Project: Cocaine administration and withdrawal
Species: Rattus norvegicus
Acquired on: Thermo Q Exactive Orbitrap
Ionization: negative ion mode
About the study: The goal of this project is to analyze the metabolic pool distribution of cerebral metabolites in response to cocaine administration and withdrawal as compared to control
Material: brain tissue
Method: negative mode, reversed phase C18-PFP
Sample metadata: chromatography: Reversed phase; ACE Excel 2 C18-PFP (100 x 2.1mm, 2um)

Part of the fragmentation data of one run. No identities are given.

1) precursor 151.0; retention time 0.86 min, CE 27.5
DOMINANT, > 50 %:
151.1
TRACE, ≤ 5 %:
107.9

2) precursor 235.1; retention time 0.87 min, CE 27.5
DOMINANT, > 50 %:
123.9; 106.9
MAJOR, 20–50 %:
171.1; 235.0
MINOR, 5–20 %:
127.0; 80.9; 190.0; 153.0; 207.1
TRACE, ≤ 5 %:
191.0; 125.0; 172.0; 220.0

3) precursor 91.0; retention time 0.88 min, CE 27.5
DOMINANT, > 50 %:
90.9
MINOR, 5–20 %:
71.0; 58.9
TRACE, ≤ 5 %:
88.9

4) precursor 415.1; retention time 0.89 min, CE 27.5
DOMINANT, > 50 %:
179.1
MAJOR, 20–50 %:
221.1
MINOR, 5–20 %:
161.0; 253.2; 143.1; 235.1; 340.9; 323.1; 178.5; 281.0; 263.0
TRACE, ≤ 5 %:
130.9; 185.0; 233.0; 244.8

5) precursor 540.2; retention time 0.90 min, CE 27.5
DOMINANT, > 50 %:
328.1; 408.0; 426.0; 346.1
MAJOR, 20–50 %:
273.0
MINOR, 5–20 %:
347.1; 329.0; 427.1; 409.1
TRACE, ≤ 5 %:
211.0; 442.2; 405.1; 158.8; 522.3; 424.1

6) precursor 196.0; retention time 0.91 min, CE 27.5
DOMINANT, > 50 %:
179.0; 152.1
MAJOR, 20–50 %:
135.0
MINOR, 5–20 %:
134.0
TRACE, ≤ 5 %:
72.0; 128.9

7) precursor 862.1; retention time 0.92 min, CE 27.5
DOMINANT, > 50 %:
665.1
MAJOR, 20–50 %:
503.0
MINOR, 5–20 %:
587.1; 605.0; 341.0; 545.2
TRACE, ≤ 5 %:
647.0; 442.8; 383.2; 424.9; 323.2

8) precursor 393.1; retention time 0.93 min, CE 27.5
DOMINANT, > 50 %:
196.0

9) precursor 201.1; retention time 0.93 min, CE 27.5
DOMINANT, > 50 %:
156.0

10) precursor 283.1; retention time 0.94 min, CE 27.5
DOMINANT, > 50 %:
150.9
TRACE, ≤ 5 %:
152.0

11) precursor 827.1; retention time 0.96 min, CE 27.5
DOMINANT, > 50 %:
665.0; 323.2; 503.0
MAJOR, 20–50 %:
749.0; 587.0; 545.3; 707.2; 604.9; 767.0
MINOR, 5–20 %:
341.0; 424.8; 664.4; 766.3
TRACE, ≤ 5 %:
809.1; 443.0

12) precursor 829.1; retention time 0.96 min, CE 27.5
DOMINANT, > 50 %:
665.0
MAJOR, 20–50 %:
502.9; 323.1; 666.0; 587.0; 604.9
MINOR, 5–20 %:
749.1; 504.1; 341.0; 545.2; 324.1; 605.9; 750.2; 766.9; 707.2; 768.0; 708.4; 588.1; 424.8
TRACE, ≤ 5 %:
546.2; 809.1; 342.1

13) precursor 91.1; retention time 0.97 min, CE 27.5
DOMINANT, > 50 %:
90.9
MINOR, 5–20 %:
70.9; 59.0
TRACE, ≤ 5 %:
89.0

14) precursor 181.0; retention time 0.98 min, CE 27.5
DOMINANT, > 50 %:
180.9; 137.9
MINOR, 5–20 %:
137.2
TRACE, ≤ 5 %:
122.0; 138.9

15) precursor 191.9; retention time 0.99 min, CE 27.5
DOMINANT, > 50 %:
148.1

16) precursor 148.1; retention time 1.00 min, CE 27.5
DOMINANT, > 50 %:
148.0
MINOR, 5–20 %:
119.0
TRACE, ≤ 5 %:
120.0; 130.0; 104.0; 146.0; 106.0

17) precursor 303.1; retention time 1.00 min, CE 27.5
DOMINANT, > 50 %:
286.0
MINOR, 5–20 %:
230.0; 287.0; 206.0
TRACE, ≤ 5 %:
242.0; 268.0; 223.0

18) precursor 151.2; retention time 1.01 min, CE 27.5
DOMINANT, > 50 %:
151.0
MAJOR, 20–50 %:
100.1; 50.1
MINOR, 5–20 %:
142.5; 136.0
TRACE, ≤ 5 %:
110.1; 81.0; 123.0; 108.1; 132.9; 122.1; 124.0

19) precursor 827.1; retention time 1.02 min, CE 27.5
DOMINANT, > 50 %:
665.0; 503.0
MAJOR, 20–50 %:
749.1; 766.9
MINOR, 5–20 %:
341.0; 587.0; 707.3; 443.0; 485.1; 323.2; 383.2
TRACE, ≤ 5 %:
545.2; 605.1; 586.4; 442.2

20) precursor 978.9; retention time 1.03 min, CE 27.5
DOMINANT, > 50 %:
827.0
MAJOR, 20–50 %:
665.2
MINOR, 5–20 %:
766.9; 323.1; 749.1; 828.0; 604.7
TRACE, ≤ 5 %:
503.1; 852.1; 545.4

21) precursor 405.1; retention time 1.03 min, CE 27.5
DOMINANT, > 50 %:
151.0
MINOR, 5–20 %:
282.9
TRACE, ≤ 5 %:
272.8

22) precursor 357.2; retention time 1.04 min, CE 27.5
DOMINANT, > 50 %:
277.1
MINOR, 5–20 %:
278.1

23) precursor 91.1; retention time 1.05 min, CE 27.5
DOMINANT, > 50 %:
91.0
MINOR, 5–20 %:
70.9; 59.0
TRACE, ≤ 5 %:
89.0

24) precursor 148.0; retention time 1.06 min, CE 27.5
DOMINANT, > 50 %:
147.9
MINOR, 5–20 %:
100.0; 129.0; 119.8
TRACE, ≤ 5 %:
119.0; 129.9; 121.1; 146.3; 103.0; 104.0; 85.0; 105.1; 118.0; 115.1; 116.1

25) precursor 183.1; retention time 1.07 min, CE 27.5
DOMINANT, > 50 %:
165.0

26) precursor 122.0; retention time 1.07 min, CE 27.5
DOMINANT, > 50 %:
122.0
MINOR, 5–20 %:
78.0

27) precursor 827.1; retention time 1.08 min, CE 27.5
DOMINANT, > 50 %:
665.1; 503.0
MAJOR, 20–50 %:
749.0; 767.1
MINOR, 5–20 %:
341.1; 587.0; 604.9; 707.3; 545.3; 442.9; 383.3; 485.1
TRACE, ≤ 5 %:
424.8; 748.4

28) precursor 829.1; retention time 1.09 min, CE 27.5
DOMINANT, > 50 %:
665.0
MAJOR, 20–50 %:
503.1; 666.1
MINOR, 5–20 %:
749.0; 766.9; 504.1; 340.9; 750.0; 586.9; 768.0; 442.9; 605.2; 707.2; 545.2; 604.6
TRACE, ≤ 5 %:
588.1; 708.4; 383.2; 485.2; 342.0; 606.2

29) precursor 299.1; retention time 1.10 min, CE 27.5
DOMINANT, > 50 %:
167.0
TRACE, ≤ 5 %:
168.1; 237.0

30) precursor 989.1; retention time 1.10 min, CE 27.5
DOMINANT, > 50 %:
827.1
MAJOR, 20–50 %:
665.1
MINOR, 5–20 %:
323.1; 767.0; 749.1; 707.2; 587.0; 502.8; 869.4; 911.2
TRACE, ≤ 5 %:
929.1; 604.8; 664.5; 545.2
